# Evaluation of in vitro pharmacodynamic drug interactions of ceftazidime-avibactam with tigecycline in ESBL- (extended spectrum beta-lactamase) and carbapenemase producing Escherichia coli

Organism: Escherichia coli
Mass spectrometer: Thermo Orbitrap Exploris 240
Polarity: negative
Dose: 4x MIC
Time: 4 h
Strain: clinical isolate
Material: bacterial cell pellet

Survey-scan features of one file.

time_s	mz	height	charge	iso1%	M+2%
451	329.1528	2.2e5	-	-	-
451	315.9565	2.1e5	-	-	-
451	319.9540	1.4e5	-	-	-
451	262.0166	1.2e5	-	-	-
451	211.9316	9.5e4	-	-	-
451	246.0426	9.3e4	-	-	-
451	317.9529	8.9e4	-	-	-
451	356.9159	8.1e4	-	-	-
452	60.0173	1.7e6	-	-	-
452	185.0836	6.2e5	-	-	-
452	110.8991	2.9e5	-	-	-
452	318.9519	1.5e5	-	-	-
452	276.0571	1.2e5	-	-	-
452	216.9651	1.1e5	-	-	-
452	323.9486	9.2e4	-	-	-
452	368.0383	8.9e4	-	-	-
452	203.1039	8.1e4	-	-	-
452	378.0188	7.6e4	-	-	-
453	313.9601	2.7e5	-	-	-
453	231.0720	2.0e5	-	-	-
453	169.0604	1.9e5	-	-	-
453	300.0409	1.4e5	-	-	-
453	217.0486	1.4e5	-	-	-
453	236.1056	1.1e5	-	-	-
453	236.9282	9.5e4	-	-	-
453	308.0713	9.4e4	-	-	-
453	229.0831	1.4e6	1	10	-
453	133.0523	9.2e5	-	-	-
453	280.0096	8.5e5	-	-	-
453	199.0458	2.7e5	-	-	-
453	185.0569	1.7e5	-	-	-
453	154.0607	1.1e5	-	-	-
453	130.9574	8.0e4	-	-	-
453	253.1447	7.6e4	-	-	-
454	275.9354	1.6e5	-	-	-
454	268.9016	1.3e5	-	-	-
454	72.9432	1.0e5	-	-	-
454	186.1137	8.4e4	-	-	-
455	259.9208	1.3e5	-	-	-
455	70.9461	1.2e5	-	-	-
455	170.8295	1.0e5	-	-	-
456	60.0173	1.6e6	-	-	-
456	174.9644	1.1e5	-	-	-
456	117.0195	6.4e5	-	-	-
458	224.0405	4.0e5	-	-	-
458	223.0442	1.3e5	-	-	-
458	183.9309	1.1e5	-	-	-
458	158.9393	7.5e4	-	-	-
458	302.0177	1.0e5	-	-	-
459	60.0172	2.2e6	-	-	-
459	249.1265	1.5e5	-	-	-
459	217.0199	9.7e4	-	-	-
460	89.0245	8.9e5	-	-	-
460	171.8343	5.7e5	-	-	-
461	180.0879	4.0e5	1	8	-
461	154.0578	3.5e5	-	-	-
461	158.8469	2.9e5	-	-	-
461	146.0461	1.9e5	-	-	-
461	221.8425	1.6e5	-	-	-
461	159.9056	1.3e6	-	-	-
461	173.8314	6.0e5	-	-	-
461	256.8221	1.1e5	-	-	-
461	123.9022	8.9e4	-	-	-
461	297.8691	7.7e4	-	-	-
462	164.8398	2.1e6	-	-	-
462	183.9310	1.5e6	1	11	28
462	167.8346	1.3e6	1	5	-
462	255.8222	1.3e6	-	-	-
462	257.8193	1.3e6	-	-	-
462	210.9499	9.9e5	1	15	-
462	132.8680	6.9e5	-	-	-
462	186.9248	5.1e5	-	-	-
462	259.8163	5.0e5	-	-	-
462	166.8367	5.0e5	-	-	-
462	219.8455	2.6e5	-	-	-
462	206.9746	2.2e5	1	9	18
462	261.8924	1.2e5	-	-	-
462	178.9784	1.1e5	-	-	-
462	263.8894	8.9e4	-	-	-
462	258.8191	8.8e4	-	-	-
462	261.8133	7.7e4	-	-	-
463	141.0171	1.3e6	1	5	-
463	217.0031	8.7e5	1	8	-
463	166.8352	8.1e5	1	13	48
463	156.9910	3.7e5	-	-	-
463	161.9030	1.5e5	-	-	-
463	189.8615	1.2e5	-	-	-
463	181.9529	1.2e5	-	-	-
463	203.0232	2.3e5	-	-	-
463	235.9738	1.7e5	-	-	-
463	234.9759	9.6e4	-	-	-
464	179.9557	2.7e5	-	-	-
464	170.8295	1.2e5	-	-	-
464	159.9056	1.4e6	1	7	-
465	164.8397	2.0e6	-	-	-
465	202.0264	1.6e5	1	23	-
466	155.9130	1.2e5	-	-	-
466	275.9816	7.5e4	-	-	-
466	94.9251	6.2e5	-	-	-
466	276.9779	2.8e5	-	-	-
466	300.9681	1.6e5	-	-	-
466	174.8397	9.5e4	-	-	-
467	132.8865	1.1e6	-	-	-
468	60.0173	2.0e6	-	-	-
468	311.9121	1.2e5	-	-	-
468	199.9540	9.0e4	-	-	-
469	117.0194	8.4e5	-	-	-
469	133.0522	2.4e5	-	-	-
469	257.9248	1.0e5	-	-	-
469	277.9313	8.4e4	-	-	-
469	197.9581	1.9e5	-	-	-
472	112.9994	9.2e4	-	-	-
473	128.0354	1.2e6	-	-	-
473	118.0228	1.3e5	-	-	-
473	70.9461	1.0e5	-	-	-
473	105.0194	9.5e4	-	-	-
473	72.9432	7.9e4	-	-	-
473	102.0197	7.5e4	-	-	-
473	112.9857	2.6e5	-	-	-
473	187.0977	2.5e5	1	11	-
473	131.0351	2.3e5	-	-	-
473	145.0507	2.1e5	-	-	-
473	159.0664	1.2e5	-	-	-
474	160.8421	2.0e6	-	-	-
474	73.0295	3.5e5	-	-	-
474	173.0820	2.2e5	1	10	-
474	88.0041	1.7e5	-	-	-
474	98.0248	1.2e5	-	-	-
474	198.9544	7.0e5	-	-	-
474	154.9475	8.6e4	-	-	-
475	276.9316	3.7e5	-	-	-
475	275.9353	9.8e4	-	-	-
475	201.1133	7.7e4	-	-	-
476	128.8923	2.1e6	-	-	-
476	165.8374	1.7e6	-	-	-
476	258.9210	4.1e5	-	-	-
476	116.0354	2.6e5	1	8	-
476	60.0173	1.4e6	-	-	-
476	330.9191	6.9e5	1	25	45
476	75.0088	4.4e5	-	-	-
476	252.9417	2.8e5	-	-	-
476	254.9386	9.3e4	-	-	-
477	159.9056	1.3e6	-	-	-
477	89.0244	1.2e6	-	-	-
477	312.9084	5.1e5	1	24	40
477	329.9228	1.8e5	-	-	-
477	278.9750	1.1e5	-	-	-
477	252.9786	7.8e4	-	-	-
478	94.9251	7.7e5	-	-	-
478	276.9780	2.9e5	-	-	-
478	250.9816	2.0e5	-	-	-
478	300.9681	1.4e5	-	-	-
478	288.9090	1.3e5	-	-	-
478	336.8986	1.2e5	-	-	-
478	135.0760	1.1e5	-	-	-
478	234.9311	9.4e4	-	-	-
478	142.0511	8.9e4	-	-	-
478	208.9347	1.2e6	-	-	-
478	210.9317	5.4e5	-	-	-
478	209.9343	1.2e5	-	-	-
478	169.8316	9.4e4	-	-	-
479	162.8425	2.1e6	-	-	-
479	167.8345	9.3e5	-	-	-
479	128.0354	6.3e5	-	-	-
479	166.8351	6.2e5	1	19	49
479	166.8367	5.1e5	-	-	-
479	194.9060	2.9e5	-	-	-
479	269.2123	2.4e5	-	-	-
479	176.9812	2.2e5	-	-	-
479	179.9557	2.1e5	1	14	37
479	87.0088	1.7e5	-	-	-
479	161.9029	1.4e5	-	-	-
479	96.9697	1.0e5	-	-	-
479	171.1028	1.0e5	-	-	-
479	194.9558	8.6e4	-	-	-
479	141.0170	2.1e6	-	-	-
479	195.8109	2.0e6	-	-	-
479	174.8291	1.9e6	-	-	-
479	164.8397	1.8e6	-	-	-
479	134.8948	1.2e6	-	-	-
479	174.8272	8.3e5	1	19	81
479	186.9248	6.6e5	-	-	-
479	219.8454	2.8e5	-	-	-
479	192.9587	2.2e5	-	-	-
479	206.9746	2.2e5	-	-	-
479	221.8425	2.1e5	-	-	-
479	258.8191	1.2e5	-	-	-
479	169.8340	1.2e5	-	-	-
479	256.8220	1.2e5	-	-	-
479	191.8584	1.1e5	-	-	-
479	183.9273	9.8e4	-	-	-
479	90.0189	8.2e4	-	-	-
480	259.8162	7.7e5	-	-	-
480	170.0920	5.3e5	-	-	-
480	108.9021	4.2e5	-	-	-
480	155.0019	2.5e5	-	-	-
480	119.9471	1.5e5	-	-	-
480	297.2436	1.4e5	1	33	-
480	253.8269	1.1e5	-	-	-
480	105.9895	1.1e5	-	-	-
480	61.9873	1.0e5	-	-	-
480	300.7490	9.5e4	-	-	-
480	261.8132	8.8e4	-	-	-
481	132.8680	9.2e5	-	-	-
481	153.8687	6.8e5	-	-	-
481	134.8650	5.1e5	-	-	-
481	155.8658	4.4e5	-	-	-
481	201.8021	4.0e5	-	-	-
481	174.8396	3.2e5	-	-	-
481	134.8662	2.7e5	-	-	-
481	136.8633	2.5e5	-	-	-
481	189.8615	2.3e5	-	-	-
481	189.8582	1.8e5	-	-	-
481	193.8156	1.8e5	-	-	-
481	129.0558	1.7e5	-	-	-
481	316.7229	1.2e5	-	-	-
481	123.9022	1.2e5	-	-	-
481	118.9696	8.6e4	-	-	-
481	157.8628	7.7e4	-	-	-
481	217.0031	1.3e6	-	-	-
481	116.9726	2.2e5	-	-	-
481	332.6970	9.7e4	-	-	-
481	135.9211	7.5e4	-	-	-
482	201.0257	1.7e6	1	11	3
482	83.0251	7.3e5	-	-	-
482	240.9698	1.2e5	-	-	-
482	94.9654	8.4e4	-	-	-
483	221.0308	6.1e5	-	-	-
483	235.9738	2.8e5	-	-	-
483	134.9435	2.7e5	-	-	-
483	102.0561	1.6e5	-	-	-
483	352.2134	1.6e5	1	21	-
483	231.0356	1.1e5	-	-	-
483	156.9856	2.2e5	-	-	-
484	61.0181	2.0e6	-	-	-
484	118.9309	1.0e5	-	-	-
484	132.9465	1.8e6	1	3	29
484	156.9643	3.2e5	-	-	-
484	157.0160	1.4e5	-	-	-
484	101.0245	1.4e5	-	-	-
484	230.9234	1.1e5	-	-	-
484	314.8851	8.2e4	-	-	-
485	426.8778	6.4e5	1	8	70
485	156.9944	4.4e5	-	-	-
485	524.8545	4.0e5	1	13	69
485	622.8311	2.4e5	1	21	81
485	510.9342	1.2e5	-	-	-
485	720.8078	1.1e5	1	27	89
485	437.9100	9.3e4	-	-	-
486	820.7819	8.7e4	-	-	-
486	128.9597	8.3e4	-	-	-
486	180.0879	8.1e4	-	-	-
486	646.8755	1.3e6	1	16	43
486	336.9713	7.1e5	-	-	-
486	328.9006	7.0e5	1	7	43
486	744.8524	4.3e5	1	20	59
486	532.9250	3.2e5	1	15	27
486	632.8599	2.7e5	1	15	59
486	494.9567	1.9e5	1	24	45
486	356.9415	1.5e5	-	-	-
486	552.8946	1.5e5	-	-	-
486	650.8710	1.0e5	-	-	-
486	430.8731	9.5e4	-	-	-
486	510.8388	8.7e4	-	-	-
486	818.7848	8.3e4	-	-	-
486	528.8498	8.3e4	-	-	-
487	338.9295	1.0e6	1	9	23
487	436.9066	1.0e6	-	-	-
487	434.9483	6.7e5	1	12	22
487	534.8833	5.1e5	1	13	39
487	238.9940	3.1e5	-	-	-
487	240.9523	2.8e5	1	10	18
487	438.9046	2.5e5	1	16	13
487	454.9177	1.7e5	-	-	-
487	630.9016	1.6e5	1	22	55
487	842.8288	1.5e5	1	38	58
487	412.9576	1.4e5	1	16	19
487	730.8365	9.8e4	1	25	83
487	412.8624	9.0e4	-	-	-
487	408.9116	9.0e4	-	-	-
487	422.8910	8.6e4	-	-	-
487	453.8966	8.1e4	-	-	-
488	159.9654	2.0e5	-	-	-
488	299.0025	2.8e5	1	17	25
488	396.9800	2.2e5	1	24	-
488	314.9802	1.5e5	-	-	-
488	506.8885	7.6e4	-	-	-
490	61.0181	2.0e6	-	-	-
490	420.9327	9.7e4	-	-	-
491	85.0296	7.8e4	-	-	-
491	221.1548	7.4e4	1	21	-
491	61.9884	9.2e5	-	-	-
492	89.0245	8.3e5	1	4	6
492	212.1154	9.1e4	-	-	-
493	221.0308	4.8e5	1	8	10
493	179.0383	1.8e5	1	13	-
493	352.2135	1.6e5	1	22	-
493	234.9760	1.5e5	1	6	-
493	61.0181	2.0e6	-	-	-
493	266.0785	7.9e4	1	18	-
494	127.0014	3.6e5	-	-	-
494	61.0182	1.9e6	-	-	-
494	89.0245	8.6e5	-	-	-
495	73.0296	2.7e5	-	-	-
496	61.9884	1.7e6	-	-	-
497	218.0065	8.2e4	1	23	-
498	134.0474	9.5e4	-	-	-
499	202.0291	9.3e4	-	-	-
499	217.0032	1.2e6	-	-	-
500	136.8634	8.9e4	-	-	-
501	73.0296	2.7e5	-	-	-
501	162.9401	5.0e5	-	-	-
503	132.8680	3.8e5	-	-	-
503	123.9022	1.7e5	-	-	-
504	217.0032	1.3e6	-	-	-
504	136.8634	1.0e5	-	-	-
504	180.9237	1.1e5	-	-	-
506	132.8680	4.1e5	-	-	-
507	61.0181	2.0e6	-	-	-
507	137.1048	2.3e5	-	-	-
507	203.0232	2.1e5	-	-	-
508	146.9661	1.5e6	-	-	-
508	127.0014	2.6e5	-	-	-
508	121.0886	2.0e5	-	-	-
508	61.0182	1.8e6	-	-	-
509	89.0245	7.5e5	-	-	-
510	250.9817	8.4e4	-	-	-
511	179.0383	9.1e4	-	-	-
511	127.0014	2.4e5	-	-	-
512	217.0032	1.2e6	-	-	-
514	61.0182	1.9e6	-	-	-
516	89.0245	7.1e5	-	-	-
517	75.0088	1.6e5	-	-	-
518	170.8335	7.3e5	-	-	-
518	179.0383	9.4e4	-	-	-
520	132.8680	4.3e5	-	-	-
520	134.8651	2.2e5	-	-	-
520	134.8663	1.2e5	-	-	-
521	134.8951	1.8e5	-	-	-
521	136.8633	1.1e5	-	-	-
522	170.8334	1.0e6	1	5	-
523	168.8364	6.7e5	-	-	-
523	155.0019	2.7e5	-	-	-
523	136.8634	1.0e5	-	-	-
523	61.0181	1.9e6	-	-	-
523	174.8291	2.2e5	-	-	-
524	172.8322	1.3e5	-	-	-
525	134.8948	2.8e5	-	-	-
525	174.8273	1.0e5	-	-	-
525	170.8334	1.1e6	-	-	-
525	172.8304	5.3e5	-	-	-
525	136.8918	9.2e4	-	-	-
525	85.9997	9.1e4	-	-	-
526	146.9661	1.8e6	-	-	-
526	155.0019	2.5e5	-	-	-
526	208.9348	1.3e5	-	-	-
526	165.0195	7.8e4	-	-	-
526	194.9060	7.8e4	-	-	-
526	116.9287	9.2e4	-	-	-
527	119.9471	2.4e5	-	-	-
527	65.0146	1.2e5	-	-	-
527	106.0412	1.1e5	-	-	-
527	121.9442	8.4e4	-	-	-
527	125.9005	7.9e4	-	-	-
528	89.0244	6.9e5	-	-	-
528	83.0251	6.1e5	-	-	-
528	159.0776	9.9e5	1	7	-
528	85.0295	4.3e5	-	-	-
528	244.0552	1.9e5	-	-	-
528	352.2136	1.5e5	-	-	-
528	235.1213	8.6e4	-	-	-
528	238.9940	7.8e4	-	-	-
529	320.9970	5.4e5	-	-	-
529	470.9875	1.3e5	-	-	-
530	403.0004	7.9e5	-	-	-
530	485.0033	6.9e5	-	-	-
530	61.2260	6.1e5	-	-	-
530	241.0806	5.5e5	-	-	-
530	649.0087	4.6e5	-	-	-
530	381.0099	1.7e5	-	-	-
530	405.0869	1.2e5	-	-	-
530	116.9726	1.8e6	-	-	-
530	280.9785	7.2e5	-	-	-
530	365.0321	4.1e5	-	-	-
530	276.9919	2.8e5	-	-	-
530	390.0010	2.7e5	-	-	-
530	509.0213	2.2e5	-	-	-
531	141.0397	2.0e6	-	-	-
531	118.9696	6.7e5	-	-	-
531	141.0112	5.6e5	-	-	-
531	608.9907	5.5e5	-	-	-
531	574.9932	2.3e5	-	-	-
531	283.0286	7.1e5	-	-	-
531	364.9792	5.1e5	-	-	-
531	790.0336	5.0e5	-	-	-
531	440.9984	4.4e5	-	-	-
531	690.9928	4.4e5	-	-	-
531	656.9956	2.3e5	-	-	-
531	545.0148	1.8e5	-	-	-
531	127.9966	1.8e5	-	-	-
